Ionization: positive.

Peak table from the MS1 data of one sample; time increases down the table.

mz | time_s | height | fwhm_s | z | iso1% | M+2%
322.980 | 52 | 1.2e1 | 3 | - | - | -
351.078 | 55 | 2.2e1 | 4 | - | - | -
204.093 | 56 | 1.3e1 | 4 | - | - | -
336.078 | 56 | 3.3e1 | 2 | - | - | -
115.041 | 56 | 2.1e1 | 3 | - | - | -
112.054 | 57 | 3.4e1 | 2 | - | - | -
306.139 | 57 | 3.1e1 | 2 | - | - | -
264.027 | 57 | 2.9e1 | 5 | - | - | -
189.042 | 57 | 2.0e1 | 3 | - | - | -
836.140 | 57 | 3.5e1 | 3 | - | - | -
805.192 | 58 | 2.5e1 | 4 | - | - | -
531.071 | 59 | 3.5e1 | 6 | - | - | -
553.058 | 59 | 1.9e1 | 4 | - | - | -
843.158 | 59 | 1.5e1 | 3 | - | - | -
518.002 | 59 | 1.4e1 | 6 | - | - | -
161.097 | 60 | 1.8e1 | 4 | - | - | -
460.207 | 61 | 3.6e1 | 5 | - | - | -
276.121 | 61 | 1.0e1 | 3 | - | - | -
177.956 | 61 | 9.9e0 | 5 | - | - | -
530.061 | 62 | 9.1e0 | 4 | - | - | -
130.973 | 62 | 8.1e0 | 4 | - | - | -
112.055 | 63 | 3.0e0 | 5 | - | - | -
265.018 | 64 | 2.0e1 | 5 | - | - | -
147.080 | 64 | 1.8e1 | 12 | - | - | -
337.088 | 64 | 1.4e1 | 5 | - | - | -
105.114 | 64 | 6.1e0 | 8 | - | - | -
205.956 | 65 | 2.4e1 | 9 | - | - | -
291.022 | 65 | 1.4e1 | 2 | - | - | -
157.019 | 65 | 2.2e1 | 8 | - | - | -
286.933 | 65 | 1.2e1 | 5 | - | - | -
115.041 | 65 | 1.1e1 | 6 | - | - | -
159.953 | 66 | 9.1e0 | 4 | - | - | -
531.070 | 66 | 1.2e1 | 4 | - | - | -
260.967 | 67 | 4.1e0 | 3 | - | - | -
382.085 | 67 | 3.6e1 | 7 | - | - | -
139.044 | 67 | 8.1e0 | 4 | - | - | -
359.931 | 67 | 6.1e0 | 5 | - | - | -
111.048 | 67 | 6.1e0 | 4 | - | - | -
159.943 | 68 | 6.3e0 | 5 | - | - | -
172.970 | 68 | 3.2e0 | 6 | - | - | -
363.006 | 69 | 2.7e1 | 5 | - | - | -
143.035 | 69 | 8.1e0 | 4 | - | - | -
113.966 | 69 | 2.1e1 | 5 | - | - | -
127.038 | 69 | 1.2e1 | 4 | - | - | -
128.039 | 70 | 5.1e0 | 5 | - | - | -
276.124 | 70 | 2.2e1 | 3 | - | - | -
247.046 | 70 | 2.1e1 | 5 | - | - | -
153.133 | 70 | 4.1e0 | 3 | - | - | -
127.048 | 71 | 8.1e0 | 5 | - | - | -
117.942 | 72 | 3.0e0 | 4 | - | - | -
433.811 | 72 | 2.0e0 | 3 | - | - | -
130.970 | 72 | 1.8e1 | 10 | - | - | -
169.986 | 72 | 6.1e0 | 4 | - | - | -
643.160 | 72 | 4.1e0 | 3 | - | - | -
384.095 | 72 | 4.1e0 | 4 | - | - | -
141.965 | 73 | 3.5e1 | 7 | - | - | -
128.955 | 73 | 2.3e1 | 7 | - | - | -
486.040 | 73 | 5.1e0 | 4 | - | - | -
142.962 | 73 | 4.1e0 | 4 | - | - | -
148.068 | 74 | 2.0e1 | 5 | - | - | -
203.058 | 74 | 5.7e0 | 7 | - | - | -
275.998 | 74 | 2.2e1 | 6 | - | - | -
217.954 | 75 | 1.1e1 | 3 | - | - | -
129.023 | 75 | 1.0e1 | 5 | - | - | -
346.987 | 75 | 6.1e0 | 3 | - | - | -
152.063 | 76 | 2.2e1 | 4 | - | - | -
113.964 | 76 | 2.1e1 | 4 | - | - | -
175.116 | 76 | 5.1e0 | 6 | - | - | -
270.020 | 76 | 2.0e0 | 4 | - | - | -
101.025 | 78 | 1.5e1 | 5 | - | - | -
115.043 | 78 | 1.1e1 | 9 | - | - | -
130.094 | 78 | 1.6e1 | 3 | - | - | -
130.054 | 78 | 1.4e1 | 4 | - | - | -
112.054 | 78 | 1.4e1 | 3 | - | - | -
278.041 | 78 | 6.1e0 | 4 | - | - | -
145.963 | 79 | 7.1e0 | 6 | - | - | -
186.964 | 80 | 1.0e1 | 4 | - | - | -
124.042 | 80 | 1.8e1 | 5 | - | - | -
322.604 | 80 | 7.1e0 | 4 | - | - | -
284.937 | 80 | 3.0e0 | 3 | - | - | -
332.958 | 81 | 3.0e0 | 3 | - | - | -
148.060 | 81 | 1.1e1 | 6 | - | - | -
320.164 | 81 | 7.1e0 | 7 | - | - | -
242.997 | 82 | 3.5e1 | 4 | - | - | -
322.097 | 82 | 1.9e1 | 6 | - | - | -
113.029 | 82 | 1.2e1 | 5 | - | - | -
117.934 | 82 | 9.1e0 | 6 | - | - | -
128.034 | 82 | 3.0e0 | 6 | - | - | -
128.956 | 83 | 3.0e1 | 9 | - | - | -
130.969 | 83 | 2.1e1 | 7 | - | - | -
149.958 | 83 | 8.3e0 | 6 | - | - | -
193.928 | 83 | 6.1e0 | 5 | - | - | -
114.974 | 84 | 9.7e0 | 3 | - | - | -
429.921 | 84 | 3.0e0 | 3 | - | - | -
152.059 | 85 | 7.8e0 | 6 | - | - | -
107.949 | 85 | 3.0e0 | 3 | - | - | -
158.016 | 85 | 5.1e0 | 4 | - | - | -
104.055 | 86 | 2.3e1 | 5 | - | - | -
277.046 | 86 | 2.0e1 | 6 | 1 | 17 | -
185.953 | 86 | 1.0e1 | 2 | - | - | -
